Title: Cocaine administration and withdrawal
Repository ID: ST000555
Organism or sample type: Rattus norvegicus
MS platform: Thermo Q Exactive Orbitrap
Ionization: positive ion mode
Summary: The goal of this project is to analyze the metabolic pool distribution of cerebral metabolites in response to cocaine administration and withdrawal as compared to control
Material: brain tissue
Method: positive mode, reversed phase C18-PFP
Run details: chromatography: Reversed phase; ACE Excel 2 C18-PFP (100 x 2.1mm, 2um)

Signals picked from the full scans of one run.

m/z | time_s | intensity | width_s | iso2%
175.2 | 85 | 1.2e5 | 2 | -
259.1 | 85 | 6.7e4 | 2 | -
208.1 | 85 | 5.5e4 | 2 | -
339.2 | 85 | 4.8e4 | 2 | -
209.9 | 85 | 3.4e4 | 10 | -
330.9 | 85 | 3.1e4 | 3 | -
346.0 | 85 | 8.0e4 | 3 | -
176.2 | 85 | 3.7e4 | 3 | -
200.1 | 85 | 3.1e4 | 6 | -
468.3 | 85 | 1.1e5 | 2 | 7
95.4 | 85 | 5.3e4 | 13 | -
313.1 | 85 | 4.6e4 | 3 | -
211.0 | 85 | 3.8e4 | 3 | -
343.1 | 85 | 2.8e4 | 2 | -
312.6 | 86 | 8.7e4 | 2 | -
191.1 | 86 | 3.1e4 | 11 | -
461.8 | 86 | 2.8e4 | 2 | -
476.6 | 86 | 1.1e5 | 2 | -
299.9 | 86 | 9.1e4 | 3 | -
288.3 | 86 | 4.5e4 | 2 | -
474.0 | 86 | 3.7e4 | 2 | -
246.1 | 86 | 3.1e4 | 3 | -
503.3 | 86 | 2.8e4 | 3 | -
191.9 | 87 | 1.1e5 | 3 | -
193.0 | 87 | 6.1e4 | 3 | -
245.0 | 87 | 4.1e4 | 4 | -
406.7 | 87 | 7.5e4 | 2 | -
700.1 | 87 | 4.7e4 | 2 | -
237.2 | 87 | 3.5e4 | 2 | -
275.3 | 87 | 3.0e4 | 7 | -
311.8 | 87 | 2.7e4 | 1 | -
681.9 | 87 | 2.7e4 | 3 | -
424.0 | 87 | 2.6e4 | 4 | -
105.2 | 88 | 7.1e4 | 2 | -
217.0 | 88 | 3.8e4 | 2 | -
203.1 | 88 | 2.8e4 | 2 | -
333.9 | 88 | 2.7e4 | 2 | -
235.1 | 88 | 2.7e4 | 3 | -
220.1 | 88 | 5.6e4 | 2 | -
204.2 | 88 | 3.8e4 | 8 | -
202.0 | 88 | 2.7e4 | 2 | -
186.1 | 88 | 7.5e4 | 2 | -
440.0 | 88 | 5.7e4 | 2 | -
208.0 | 88 | 3.7e4 | 2 | -
152.2 | 88 | 2.8e4 | 2 | -
391.1 | 88 | 2.7e4 | 2 | -
176.2 | 89 | 5.5e4 | 2 | -
83.0 | 89 | 4.1e4 | 2 | -
819.4 | 89 | 8.5e4 | 2 | -
138.2 | 89 | 7.0e4 | 2 | -
167.0 | 89 | 4.9e4 | 3 | -
670.3 | 89 | 4.7e4 | 2 | -
417.9 | 89 | 4.1e4 | 3 | -
417.4 | 89 | 3.9e4 | 2 | -
226.7 | 89 | 3.7e4 | 4 | -
937.9 | 89 | 3.3e4 | 1 | -
89.3 | 89 | 9.5e4 | 2 | -
302.6 | 89 | 5.2e4 | 2 | -
667.3 | 89 | 4.4e4 | 2 | -
966.9 | 89 | 4.0e4 | 2 | -
669.6 | 89 | 4.0e4 | 2 | -
699.1 | 89 | 3.6e4 | 2 | -
295.4 | 89 | 2.6e4 | 2 | -
561.7 | 90 | 1.2e5 | 2 | -
191.9 | 90 | 1.1e5 | 3 | -
293.6 | 90 | 9.0e4 | 2 | -
431.2 | 90 | 3.6e4 | 5 | -
299.1 | 90 | 3.1e4 | 4 | -
414.0 | 90 | 2.8e4 | 3 | -
221.1 | 90 | 5.0e4 | 2 | -
723.7 | 90 | 3.7e4 | 2 | -
504.8 | 90 | 3.6e4 | 2 | -
311.9 | 90 | 2.9e4 | 2 | -
299.8 | 91 | 7.7e4 | 4 | -
375.2 | 91 | 7.6e4 | 2 | -
322.8 | 91 | 5.2e4 | 2 | -
164.0 | 91 | 4.9e4 | 3 | -
397.2 | 91 | 3.9e4 | 3 | -
391.0 | 91 | 2.7e4 | 3 | -
510.1 | 91 | 6.4e4 | 2 | -
438.1 | 91 | 3.2e4 | 2 | -
387.9 | 91 | 3.0e4 | 2 | -
255.5 | 92 | 7.8e4 | 2 | -
257.2 | 92 | 6.2e4 | 3 | -
272.1 | 92 | 2.7e4 | 4 | -
405.4 | 92 | 9.7e4 | 2 | -
540.2 | 92 | 5.0e4 | 2 | -
140.2 | 93 | 4.1e4 | 2 | -
124.3 | 93 | 7.6e4 | 18 | -
283.9 | 93 | 2.9e4 | 2 | -
271.1 | 94 | 5.7e4 | 2 | -
178.1 | 94 | 2.8e4 | 2 | -
237.2 | 94 | 3.9e4 | 2 | -
310.2 | 94 | 3.2e4 | 5 | -
364.1 | 94 | 2.8e4 | 5 | -
243.3 | 94 | 8.3e4 | 2 | -
485.3 | 94 | 5.1e4 | 2 | -
182.1 | 94 | 3.4e4 | 19 | -
404.2 | 94 | 2.8e4 | 2 | -
504.3 | 95 | 8.0e4 | 2 | -
190.1 | 95 | 3.5e4 | 4 | -
472.8 | 95 | 2.8e4 | 2 | -
585.9 | 95 | 2.6e4 | 2 | -
226.2 | 95 | 5.2e4 | 2 | -
127.2 | 95 | 5.0e4 | 20 | -
200.1 | 95 | 3.5e4 | 19 | -
101.2 | 95 | 2.8e4 | 41 | -
466.9 | 96 | 2.6e4 | 2 | -
221.1 | 96 | 4.3e4 | 2 | -
145.2 | 96 | 1.1e5 | 20 | -
95.5 | 96 | 8.5e4 | 5 | -
152.2 | 96 | 5.4e4 | 18 | -
189.1 | 96 | 3.7e4 | 2 | -
393.1 | 96 | 3.4e4 | 2 | -
378.1 | 96 | 3.3e4 | 2 | -
259.2 | 97 | 4.3e4 | 2 | -
228.0 | 97 | 6.3e4 | 2 | -
339.2 | 97 | 6.0e4 | 2 | -
253.2 | 97 | 5.1e4 | 2 | -
427.2 | 97 | 3.7e4 | 2 | 23
227.0 | 97 | 3.1e4 | 6 | -
239.1 | 97 | 3.1e4 | 4 | -
264.1 | 98 | 6.2e4 | 3 | -
214.1 | 98 | 3.0e4 | 6 | -
311.2 | 98 | 2.7e4 | 3 | -
215.1 | 98 | 3.5e4 | 5 | -
298.1 | 99 | 5.7e4 | 2 | -
479.4 | 99 | 3.0e4 | 2 | -
319.3 | 99 | 2.9e4 | 5 | -
302.2 | 99 | 2.9e4 | 3 | -
95.7 | 100 | 1.1e5 | 7 | -
179.1 | 100 | 7.8e4 | 4 | -
411.9 | 100 | 5.1e4 | 2 | -
117.2 | 100 | 3.6e4 | 20 | -
157.2 | 100 | 2.7e4 | 19 | -
148.1 | 101 | 3.7e4 | 20 | -
339.2 | 101 | 2.6e4 | 3 | -
423.3 | 101 | 5.4e4 | 3 | -
217.1 | 101 | 4.9e4 | 19 | -
259.1 | 101 | 4.2e4 | 2 | -
404.2 | 101 | 3.1e4 | 3 | -
563.8 | 101 | 2.6e4 | 2 | -
100.2 | 102 | 7.0e4 | 3 | -
414.1 | 102 | 3.6e4 | 2 | -
366.1 | 102 | 1.1e5 | 2 | 16
150.1 | 102 | 9.2e4 | 2 | -
413.2 | 102 | 4.8e4 | 2 | -
165.0 | 102 | 3.4e4 | 16 | -
416.9 | 103 | 1.0e5 | 2 | -
416.3 | 103 | 4.1e4 | 2 | -
485.4 | 103 | 3.7e4 | 2 | -
505.7 | 103 | 3.8e4 | 3 | -
95.1 | 103 | 3.1e4 | 4 | -
442.4 | 103 | 2.9e4 | 2 | -
269.2 | 103 | 2.7e4 | 3 | -
348.2 | 104 | 3.5e4 | 6 | -
223.1 | 104 | 5.9e4 | 6 | -
520.0 | 104 | 2.9e4 | 2 | -
249.1 | 104 | 9.1e4 | 2 | -
310.0 | 104 | 3.2e4 | 2 | -
283.0 | 105 | 1.1e5 | 2 | -
216.1 | 105 | 8.0e4 | 2 | -
305.7 | 105 | 7.7e4 | 2 | -
346.1 | 105 | 5.9e4 | 11 | -
301.1 | 105 | 4.7e4 | 2 | -
173.1 | 105 | 2.8e4 | 17 | -
204.1 | 105 | 3.8e4 | 6 | -
220.1 | 106 | 6.5e4 | 6 | -
184.1 | 106 | 6.0e4 | 3 | -
228.2 | 106 | 3.9e4 | 2 | -
306.2 | 106 | 3.8e4 | 4 | -
201.0 | 106 | 7.8e4 | 3 | -
202.0 | 106 | 4.5e4 | 18 | -
143.2 | 106 | 3.3e4 | 20 | -
80.3 | 106 | 3.3e4 | 18 | -
458.0 | 107 | 3.6e4 | 4 | -
237.2 | 107 | 3.1e4 | 3 | -
333.2 | 108 | 3.3e4 | 2 | -
185.3 | 108 | 8.2e4 | 8 | -
251.2 | 108 | 9.8e4 | 2 | -
257.1 | 108 | 8.7e4 | 2 | -
385.0 | 108 | 8.4e4 | 2 | -
279.1 | 108 | 5.2e4 | 2 | -
505.8 | 108 | 3.5e4 | 3 | -
413.9 | 109 | 1.2e5 | 2 | -
239.1 | 109 | 8.9e4 | 2 | -
586.6 | 110 | 5.8e4 | 2 | -
218.1 | 110 | 5.4e4 | 3 | -
342.1 | 110 | 4.9e4 | 3 | -
532.5 | 110 | 4.8e4 | 2 | -
452.2 | 110 | 2.6e4 | 3 | -
346.2 | 110 | 1.2e5 | 2 | -
172.3 | 110 | 1.0e5 | 2 | -
144.3 | 110 | 6.7e4 | 2 | -
128.3 | 110 | 6.5e4 | 3 | -
233.9 | 110 | 6.0e4 | 2 | -
171.1 | 110 | 4.9e4 | 20 | -
235.0 | 110 | 3.4e4 | 2 | -
345.4 | 110 | 5.7e4 | 2 | -
336.8 | 111 | 4.6e4 | 2 | -
